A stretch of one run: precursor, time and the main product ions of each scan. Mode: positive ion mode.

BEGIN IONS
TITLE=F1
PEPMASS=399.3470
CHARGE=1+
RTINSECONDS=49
57.0706 29
69.0703 26
81.0704 77
85.1015 23
93.0703 94
95.0859 100
101.0598 22
105.0705 30
107.0857 39
109.1015 66
119.0859 38
121.1018 33
129.0545 17
133.1012 28
135.1178 30
145.1011 20
147.1166 34
159.1167 32
174.1682 19
END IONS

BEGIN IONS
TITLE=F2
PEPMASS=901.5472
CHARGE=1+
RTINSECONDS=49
69.0704 5
471.2184 3
473.1915 3
499.2127 25
500.2129 4
501.2351 5
516.2146 2
517.2234 23
518.2283 5
527.2079 5
529.2239 23
530.2274 5
535.2351 5
545.2184 100
546.2216 17
555.2032 8
562.2188 3
563.2290 4
573.2132 27
574.2162 5
577.2437 3
605.2392 12
END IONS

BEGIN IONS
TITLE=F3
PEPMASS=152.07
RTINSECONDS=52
61.0113 9
62.0147 3
63.0071 4
70.9424 3
72.9377 3
79.0218 4
79.0547 9
81.0704 2
91.0546 3
101.0136 5
106.0654 31
107.0494 47
108.0527 2
109.0109 6
109.0650 5
111.9686 4
120.9406 2
123.0083 12
124.0758 2
134.0600 31
135.0441 26
152.0705 100
END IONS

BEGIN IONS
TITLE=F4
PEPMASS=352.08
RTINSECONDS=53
61.0113 12
62.0192 26
79.0218 91
98.9757 12
135.9318 6
186.9364 9
190.9472 6
196.9210 6
197.9101 11
203.9384 12
208.0285 7
219.0167 40
228.9280 33
229.9370 11
237.0284 32
240.8918 13
245.9309 31
246.9392 49
258.9010 8
263.9419 55
273.9263 100
279.9973 6
END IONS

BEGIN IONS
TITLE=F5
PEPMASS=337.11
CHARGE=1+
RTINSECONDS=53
61.0113 35
62.0190 34
72.9376 6
134.9566 15
150.9514 33
168.9622 17
178.9462 14
190.9469 8
195.8747 6
196.9568 14
207.8754 17
208.8835 37
209.8910 6
213.8845 6
220.8835 16
225.8859 88
226.8942 6
236.8778 7
239.9019 8
248.8777 13
276.8726 21
337.1089 100
END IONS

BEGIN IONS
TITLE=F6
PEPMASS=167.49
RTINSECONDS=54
61.0113 22
62.0191 8
62.9906 16
71.9298 11
72.9376 9
78.0139 29
79.0217 54
89.9402 7
90.9480 15
102.9480 6
114.9863 11
115.9842 5
116.9094 20
123.9914 5
124.9897 5
134.9198 100
134.9559 14
141.0161 4
143.9669 5
150.9510 18
152.9302 32
157.0108 27
END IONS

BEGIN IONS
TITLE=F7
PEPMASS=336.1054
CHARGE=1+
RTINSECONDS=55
61.0112 16
62.0190 18
64.9515 7
64.9551 23
134.9558 6
150.9508 26
168.9616 6
178.9456 7
190.9453 5
192.9625 7
208.8834 9
225.8855 29
248.8774 5
336.1048 100
END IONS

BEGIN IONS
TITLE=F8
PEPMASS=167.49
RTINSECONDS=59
61.0113 20
62.0191 4
62.9905 12
71.9299 10
72.9375 11
78.0139 24
79.0217 51
88.9529 4
89.9401 6
90.9481 15
102.9482 5
114.9863 7
116.9093 19
134.9197 100
134.9558 10
137.9428 5
138.9999 6
141.0158 6
143.9667 8
150.9509 12
152.9302 30
157.0108 42
END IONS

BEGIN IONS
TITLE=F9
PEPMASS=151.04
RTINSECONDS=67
61.0113 100
62.0192 3
67.0548 3
69.0704 7
70.0657 3
70.9585 4
71.9298 3
72.9377 20
87.9070 3
88.0761 4
90.9480 9
95.0496 2
102.9302 8
105.9173 6
109.0152 7
117.9172 5
120.9406 41
132.1019 9
135.9276 19
138.9510 16
141.0548 4
151.0388 63
END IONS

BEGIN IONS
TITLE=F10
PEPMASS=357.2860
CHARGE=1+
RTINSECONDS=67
96.0811 14
113.1077 5
114.0915 86
131.1179 31
209.1648 21
210.1483 2
226.1913 8
227.1752 100
228.1788 5
244.2018 53
245.2056 3
322.2486 10
339.2755 14
340.2588 33
341.2637 3
357.2859 50
END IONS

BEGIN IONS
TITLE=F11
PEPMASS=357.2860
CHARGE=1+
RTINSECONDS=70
61.0113 5
96.0810 17
103.0656 3
105.9053 3
110.9796 2
113.1074 4
114.0915 100
115.0954 3
119.9265 3
131.1177 31
209.1651 26
226.1911 4
227.1751 95
228.1790 5
244.2017 67
268.8872 5
322.2473 10
339.2752 14
340.2593 35
357.2865 43
END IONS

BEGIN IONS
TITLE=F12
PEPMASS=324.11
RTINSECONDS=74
63.8960 100
131.9301 6
220.9025 6
228.9269 44
230.9064 11
245.9311 14
246.9387 27
263.9414 37
294.1792 12
END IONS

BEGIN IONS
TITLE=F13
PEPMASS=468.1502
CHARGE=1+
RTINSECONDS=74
121.0285 14
123.0441 15
133.0284 4
150.0547 4
151.0390 9
168.0652 2
186.0760 100
187.0796 6
228.0867 4
END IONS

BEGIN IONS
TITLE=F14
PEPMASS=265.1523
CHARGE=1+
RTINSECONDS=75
61.0113 1
62.0189 1
71.9094 1
79.0219 1
123.0807 1
134.0258 1
139.9208 1
142.9503 11
163.0749 1
186.9408 1
204.9657 1
205.9267 1
265.1519 100
END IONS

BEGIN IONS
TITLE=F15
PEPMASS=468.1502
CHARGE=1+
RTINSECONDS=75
121.0285 17
122.0317 2
123.0441 18
133.0284 3
150.0548 5
151.0389 11
168.0652 3
186.0760 100
187.0795 15
228.0867 4
END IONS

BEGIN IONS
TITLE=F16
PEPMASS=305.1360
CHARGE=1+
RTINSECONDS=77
61.0114 37
94.0032 10
95.0415 12
150.9423 11
212.8977 13
216.9281 14
228.9285 86
230.9082 11
245.9295 22
246.9384 100
263.9420 15
END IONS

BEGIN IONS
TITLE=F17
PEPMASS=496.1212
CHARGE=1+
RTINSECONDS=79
98.9762 19
116.9860 7
124.8541 5
128.9863 6
143.0010 7
148.9899 5
158.9968 8
161.0116 12
170.9962 6
185.0120 24
201.0075 9
219.0171 100
237.0278 63
238.7887 5
240.9822 6
311.9241 6
325.8788 7
375.1974 7
END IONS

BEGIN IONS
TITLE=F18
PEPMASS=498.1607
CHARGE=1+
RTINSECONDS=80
123.0441 15
133.0285 3
150.0549 5
151.0388 32
169.0494 2
186.0759 100
187.0795 5
228.0863 5
END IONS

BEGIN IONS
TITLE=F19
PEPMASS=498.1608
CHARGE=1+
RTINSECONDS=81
123.0442 17
133.0285 4
150.0550 5
151.0389 32
152.0423 4
168.0656 3
186.0760 100
187.0795 13
228.0867 4
END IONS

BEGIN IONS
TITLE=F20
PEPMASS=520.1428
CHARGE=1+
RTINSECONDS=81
108.9453 3
151.0378 3
303.9030 4
520.1425 100
END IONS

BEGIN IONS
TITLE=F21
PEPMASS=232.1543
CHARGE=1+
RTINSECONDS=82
55.0549 5
69.0704 3
96.0810 4
101.0598 4
114.0914 100
115.0755 3
115.0948 4
132.1019 15
214.1435 25
END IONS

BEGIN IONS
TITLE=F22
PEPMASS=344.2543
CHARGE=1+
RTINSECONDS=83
55.0548 2
69.0704 2
89.0600 5
96.0810 6
114.0915 100
115.0946 3
131.1179 19
214.1428 3
227.1752 36
228.1590 16
244.2016 14
326.2436 16
327.2268 14
END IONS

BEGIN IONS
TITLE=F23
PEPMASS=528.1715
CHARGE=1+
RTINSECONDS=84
95.0493 2
122.0598 2
123.0440 15
133.0281 3
150.0551 5
151.0388 14
181.0493 23
186.0759 100
187.0800 5
228.0862 3
END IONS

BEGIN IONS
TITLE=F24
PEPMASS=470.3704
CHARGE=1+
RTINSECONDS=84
96.0811 24
113.1077 8
114.0915 100
131.1179 21
209.1648 41
226.1912 19
227.1752 90
228.1594 14
228.1791 5
244.2016 47
322.2487 35
323.2566 5
339.2750 14
340.2586 42
341.2664 5
357.2859 50
358.2897 7
435.3325 5
452.3594 19
453.3431 26
454.3472 4
470.3697 52
END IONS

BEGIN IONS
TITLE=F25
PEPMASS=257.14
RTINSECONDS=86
57.0341 2
61.0112 6
63.9536 14
63.9574 2
89.9401 2
90.9480 5
101.9501 2
102.0916 5
105.0702 15
133.0647 43
134.9561 100
135.9570 2
137.0597 71
150.9509 77
152.9666 34
163.0753 5
165.0909 17
168.9617 16
175.0754 2
178.9457 52
196.9565 31
197.9749 4
END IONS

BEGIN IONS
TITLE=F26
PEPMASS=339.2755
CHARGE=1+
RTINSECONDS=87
56.0279 1
96.0809 9
113.1070 2
114.0915 26
115.0759 1
131.1177 1
171.1569 1
185.0192 1
185.1445 1
209.1650 7
221.7964 1
226.1910 3
227.1753 11
310.0300 1
322.2488 1
339.2751 100
END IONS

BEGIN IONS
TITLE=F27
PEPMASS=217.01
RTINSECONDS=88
57.0340 2
61.0113 12
69.0705 11
97.0650 5
125.0599 4
138.9999 6
143.0702 10
157.0108 100
174.9856 2
199.0037 2
END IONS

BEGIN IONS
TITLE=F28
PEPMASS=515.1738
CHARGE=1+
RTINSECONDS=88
125.0089 1
169.0465 5
177.0159 1
185.0421 4
191.0315 1
192.0387 1
206.0550 4
207.0623 3
223.0591 1
229.0680 1
243.0835 2
259.0779 1
289.0896 1
315.1046 2
331.0990 10
332.1030 1
369.1154 14
370.1180 1
467.1127 1
485.1245 5
500.1476 1
515.1734 100
END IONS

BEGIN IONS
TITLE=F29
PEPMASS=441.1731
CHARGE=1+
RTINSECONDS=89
201.0377 3
202.0427 4
204.0753 5
206.0540 3
441.1729 100
END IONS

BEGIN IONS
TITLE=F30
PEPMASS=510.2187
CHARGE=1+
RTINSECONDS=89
57.0341 3
69.0340 8
71.0497 30
83.0494 7
85.0289 40
111.0442 3
125.0596 2
129.0547 14
153.0545 20
154.0620 3
170.0570 8
185.0808 100
186.0849 5
197.0807 6
209.0809 3
227.0915 2
251.0906 2
277.1074 6
END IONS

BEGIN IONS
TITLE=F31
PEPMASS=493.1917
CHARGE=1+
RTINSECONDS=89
57.0342 8
69.0341 12
71.0497 82
75.0446 6
83.0495 14
85.0288 100
111.0442 5
129.0545 18
147.0648 2
153.0544 23
167.0699 5
169.0495 47
170.0571 17
184.0730 43
185.0806 54
186.0841 2
197.0802 8
209.0804 8
221.0808 6
251.0918 4
277.1063 2
END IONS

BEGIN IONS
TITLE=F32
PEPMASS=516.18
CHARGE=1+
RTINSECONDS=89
113.0211 6
169.0473 15
177.0160 3
185.0423 9
186.0474 2
187.0578 3
191.0323 11
192.0392 8
206.0557 12
207.0633 13
229.0682 2
243.0850 2
289.0888 3
315.1051 7
331.0993 30
332.1061 11
369.1160 33
370.1186 11
485.1218 10
486.1308 6
500.1465 6
516.1774 100
END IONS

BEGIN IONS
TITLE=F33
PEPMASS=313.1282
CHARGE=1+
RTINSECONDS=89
69.0341 100
85.0289 3
95.0495 7
111.0443 3
153.0546 4
167.0702 5
170.0573 14
178.0619 6
182.0574 36
183.0634 3
185.0810 4
194.0576 10
197.0809 51
198.0840 4
206.0573 4
209.0815 7
219.0649 4
220.0728 12
221.0797 3
223.0608 3
235.0968 3
277.1080 8
END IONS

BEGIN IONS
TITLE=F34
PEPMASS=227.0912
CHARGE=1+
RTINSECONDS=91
109.0650 7
114.0915 7
135.0440 8
137.0596 9
139.0753 24
151.0754 7
152.0467 13
153.0541 5
155.0704 7
163.0389 8
166.0625 23
167.0042 9
167.0701 100
168.0734 7
178.0623 86
179.0673 6
181.0856 24
183.0653 12
195.0651 18
196.0731 10
209.0807 35
227.0913 6
END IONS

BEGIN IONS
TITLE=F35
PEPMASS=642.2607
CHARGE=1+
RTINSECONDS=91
69.0341 25
71.0497 44
83.0494 12
85.0288 72
87.0445 10
97.0287 25
99.0441 6
111.0443 9
115.0391 22
129.0549 25
133.0497 9
153.0546 23
167.0695 6
170.0571 10
171.0649 5
185.0807 100
194.0567 7
197.0808 9
209.0809 16
221.0805 7
251.0903 9
277.1067 10
END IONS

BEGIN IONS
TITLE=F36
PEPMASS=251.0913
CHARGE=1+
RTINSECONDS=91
55.0184 9
163.0751 30
167.0701 8
176.0462 14
177.0549 13
178.0621 10
180.0775 12
181.0854 13
191.0702 77
192.0780 100
193.0490 11
195.1018 23
205.0492 8
207.0650 16
208.0731 22
209.0804 9
219.0653 25
220.0728 59
221.0439 24
223.0959 39
236.0676 39
251.0902 14
END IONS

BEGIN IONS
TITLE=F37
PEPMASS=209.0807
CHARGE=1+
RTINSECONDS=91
121.0648 2
134.9199 2
136.0521 6
149.0595 4
151.0754 8
163.0392 6
166.0623 37
167.9537 5
178.0624 100
179.0337 14
179.0672 6
181.0858 24
185.9273 11
185.9648 6
186.9276 4
194.0573 49
203.9383 31
209.0804 19
END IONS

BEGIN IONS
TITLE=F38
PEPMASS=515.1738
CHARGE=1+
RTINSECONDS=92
168.0329 2
169.0469 4
192.0400 2
206.0553 4
207.0624 2
229.0686 2
331.1007 10
355.3243 2
369.1153 13
485.1281 4
515.1735 100
END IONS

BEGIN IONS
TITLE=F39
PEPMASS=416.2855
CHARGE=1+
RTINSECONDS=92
64.9663 12
89.0601 100
118.8471 3
133.0857 33
177.1118 3
262.0146 2
END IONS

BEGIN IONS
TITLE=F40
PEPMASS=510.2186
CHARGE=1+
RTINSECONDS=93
71.0496 29
83.0494 5
85.0288 41
129.0548 8
129.8754 5
153.0543 25
185.0808 100
196.8416 5
227.8460 5
233.2124 5
344.3331 5
477.5811 6
END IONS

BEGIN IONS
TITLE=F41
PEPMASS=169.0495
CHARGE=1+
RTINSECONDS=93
61.0113 7
65.0391 2
72.9376 2
79.0217 7
81.0340 6
90.9480 3
93.0338 3
109.0286 29
111.0441 7
116.9092 4
125.0596 2
126.0312 18
134.9198 14
141.0545 100
142.0581 3
150.9511 4
152.9297 4
154.0259 3
155.0336 4
169.0494 37
END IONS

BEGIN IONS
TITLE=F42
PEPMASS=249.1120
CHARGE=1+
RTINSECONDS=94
129.0699 18
131.0855 32
141.0694 7
143.0856 8
144.0572 7
145.0649 7
157.0648 18
159.0803 76
161.0961 23
169.0761 7
170.0721 9
171.0802 16
173.0593 6
187.0753 54
188.9249 8
189.0909 27
199.0747 9
204.0780 36
216.0782 11
221.1167 6
231.1012 17
249.1119 100
END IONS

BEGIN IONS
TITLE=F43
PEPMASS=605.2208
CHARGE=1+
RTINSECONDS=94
185.0414 6
411.1417 7
427.1359 28
428.1418 13
442.1591 12
443.1672 85
444.1695 7
481.6815 4
559.1780 5
595.5508 4
605.2201 100
END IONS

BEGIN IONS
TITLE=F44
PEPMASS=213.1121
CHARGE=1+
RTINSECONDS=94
64.0720 7
88.0761 8
98.0604 2
103.0543 3
105.0698 2
107.0493 48
108.0527 2
131.0490 2
135.0803 19
163.0752 26
167.0701 100
168.0739 6
180.0773 4
195.1016 9
END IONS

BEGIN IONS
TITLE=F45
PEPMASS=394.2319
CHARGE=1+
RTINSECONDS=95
266.1835 32
267.1872 1
376.2193 1
377.2025 1
394.2314 100
END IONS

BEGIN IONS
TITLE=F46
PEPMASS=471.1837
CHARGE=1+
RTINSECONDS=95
64.0099 14
64.0136 6
83.0110 2
95.0108 3
96.0184 3
112.0135 7
113.0211 10
114.0914 2
157.0466 3
185.0419 13
201.0374 9
202.0446 3
203.0528 8
219.0633 3
234.0859 100
235.0921 12
259.0786 25
277.1040 11
309.1308 6
440.1648 7
441.1719 18
471.1829 91
END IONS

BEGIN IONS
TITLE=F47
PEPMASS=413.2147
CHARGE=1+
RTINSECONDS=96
91.0894 4
98.9683 4
203.0521 7
232.8846 4
282.6881 4
391.8667 4
394.7278 4
413.2146 100
END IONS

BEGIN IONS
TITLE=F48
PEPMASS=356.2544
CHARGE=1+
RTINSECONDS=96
85.0652 11
96.0811 7
113.0599 8
113.1075 3
114.0915 100
115.0950 3
131.1179 9
190.1230 4
207.1492 2
208.1331 18
226.1914 2
227.1753 12
244.2022 6
338.2438 2
END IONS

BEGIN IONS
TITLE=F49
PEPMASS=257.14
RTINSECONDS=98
57.0341 4
61.0111 3
89.9402 3
90.9480 3
101.9501 4
105.0700 14
133.0645 50
134.0690 2
134.9560 100
137.0596 86
150.9509 86
152.9665 43
163.0757 3
165.0909 10
168.9617 14
178.9458 53
196.9560 41
197.9579 3
197.9748 11
230.2150 3
234.9504 4
234.9876 3
END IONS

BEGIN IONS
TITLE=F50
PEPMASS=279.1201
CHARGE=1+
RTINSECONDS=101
57.0706 6
61.0112 34
63.9194 44
63.9232 48
149.0234 100
204.0767 7
279.1209 21
END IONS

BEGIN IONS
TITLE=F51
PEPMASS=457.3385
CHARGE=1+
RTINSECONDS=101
63.8890 19
96.0808 12
114.0914 100
131.1178 14
195.1486 5
209.1647 11
226.1905 6
227.1751 40
228.1589 17
244.2014 17
308.2310 2
327.2277 9
339.2748 2
340.2584 16
341.2432 2
357.2865 8
439.3282 14
440.3101 8
END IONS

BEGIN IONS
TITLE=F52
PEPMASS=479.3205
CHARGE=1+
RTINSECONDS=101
54.9230 1
77.0444 1
234.0081 1
463.0789 1
479.3201 100
END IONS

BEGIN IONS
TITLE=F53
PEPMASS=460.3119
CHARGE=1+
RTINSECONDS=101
87.0447 4
89.0601 100
114.0913 4
116.9764 4
133.0858 30
205.0470 27
380.7059 4
END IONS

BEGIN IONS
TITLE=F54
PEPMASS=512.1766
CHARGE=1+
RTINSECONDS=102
64.0231 3
64.0268 10
123.0440 17
133.0285 3
150.0547 6
151.0390 11
165.0545 26
186.0759 100
187.0791 7
228.0865 5
END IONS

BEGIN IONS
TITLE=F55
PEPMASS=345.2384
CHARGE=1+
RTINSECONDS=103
55.0549 3
69.0704 4
96.0812 6
101.0601 2
114.0915 100
115.0755 3
115.0946 2
132.1019 14
137.0596 5
227.1750 8
228.1593 55
229.1624 3
245.1861 14
327.2277 24
328.2313 2
END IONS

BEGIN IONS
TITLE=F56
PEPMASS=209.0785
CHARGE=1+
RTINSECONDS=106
63.9637 8
63.9673 35
69.9333 2
93.0698 5
95.0857 3
107.0854 5
110.8856 3
121.1010 4
132.0578 3
134.9200 11
149.9424 3
152.9311 4
163.0750 3
167.9535 13
177.0542 3
184.9695 5
185.9275 35
185.9644 23
186.9281 18
203.9380 100
204.9389 5
209.0786 17
END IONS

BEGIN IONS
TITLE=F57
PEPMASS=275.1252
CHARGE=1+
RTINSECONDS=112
59.0387 3
79.0216 4
107.0489 10
114.0915 5
138.8714 3
169.0497 36
188.9249 3
202.0034 4
208.8824 5
226.8927 6
275.1251 100
END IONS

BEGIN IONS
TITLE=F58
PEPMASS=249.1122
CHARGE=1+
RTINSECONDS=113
129.0700 25
131.0856 36
141.0697 6
143.0855 11
144.0567 6
145.0648 8
157.0648 16
159.0804 74
161.0960 26
170.0728 7
171.0801 16
173.0593 7
187.0753 52
189.0909 30
199.0753 11
204.0779 34
205.0853 7
216.0784 11
218.0940 7
221.1168 7
231.1015 23
249.1120 100
END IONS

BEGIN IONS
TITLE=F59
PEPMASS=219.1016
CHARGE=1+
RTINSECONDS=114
65.8909 3
129.0704 17
131.0856 32
134.9562 11
141.0699 20
150.9511 10
152.9669 3
157.0110 4
157.0648 19
158.0724 8
159.0070 9
159.0806 36
169.0646 18
170.0724 4
174.0675 51
175.0752 14
186.0675 12
189.0910 100
190.0947 12
192.9623 21
201.0911 45
219.1016 44
END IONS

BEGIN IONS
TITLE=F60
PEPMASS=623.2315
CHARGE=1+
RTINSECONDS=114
113.0213 7
157.0476 3
185.0423 8
189.0515 5
193.0856 6
201.0374 6
203.0523 52
211.0970 6
219.0631 5
232.0707 23
233.0781 5
234.0861 100
235.0930 14
315.0556 4
349.2242 4
413.1556 27
623.2285 15
END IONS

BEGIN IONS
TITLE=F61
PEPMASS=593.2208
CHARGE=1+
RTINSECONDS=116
83.0107 4
95.0109 6
96.0185 2
112.0136 4
113.0211 9
185.0419 15
193.0855 4
201.0371 13
202.0600 2
203.0524 60
211.0968 5
219.0633 6
234.0860 100
235.0928 19
381.1166 5
383.1458 19
413.1572 6
593.2208 27
END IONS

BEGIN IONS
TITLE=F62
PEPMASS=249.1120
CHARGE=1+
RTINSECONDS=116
129.0699 27
131.0856 26
133.0650 7
143.0860 6
144.0561 7
147.1162 6
157.0642 9
159.0801 71
161.0956 18
171.0800 9
173.0590 8
187.0753 52
188.9252 27
189.0907 27
199.0756 6
203.9387 7
204.0785 34
208.9442 6
216.0779 10
226.9535 6
231.1021 23
249.1118 100
END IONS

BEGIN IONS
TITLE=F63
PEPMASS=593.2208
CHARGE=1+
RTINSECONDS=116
64.0488 11
64.0526 9
84.0185 2
95.0105 6
96.0185 4
112.0131 4
113.0212 8
185.0418 17
193.0854 3
201.0369 9
203.0523 61
204.0557 8
211.0966 3
219.0630 2
234.0860 100
235.0914 32
236.0948 2
287.0547 8
381.1167 3
383.1470 14
384.1491 3
593.2195 14
END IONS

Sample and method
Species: Euphorbiaceae
Acquired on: Q-Exactive Plus
Preparation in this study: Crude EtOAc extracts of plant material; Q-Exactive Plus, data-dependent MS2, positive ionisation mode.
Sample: material: plant crude extract; extract: ethyl acetate; method: Q-Exactive Plus, ddMS2, positive mode; setting: New Caledonia
Title: New Caledonian Euphorbiaceae part1
Keywords: euphorbiaceae, new-caledonia
Repository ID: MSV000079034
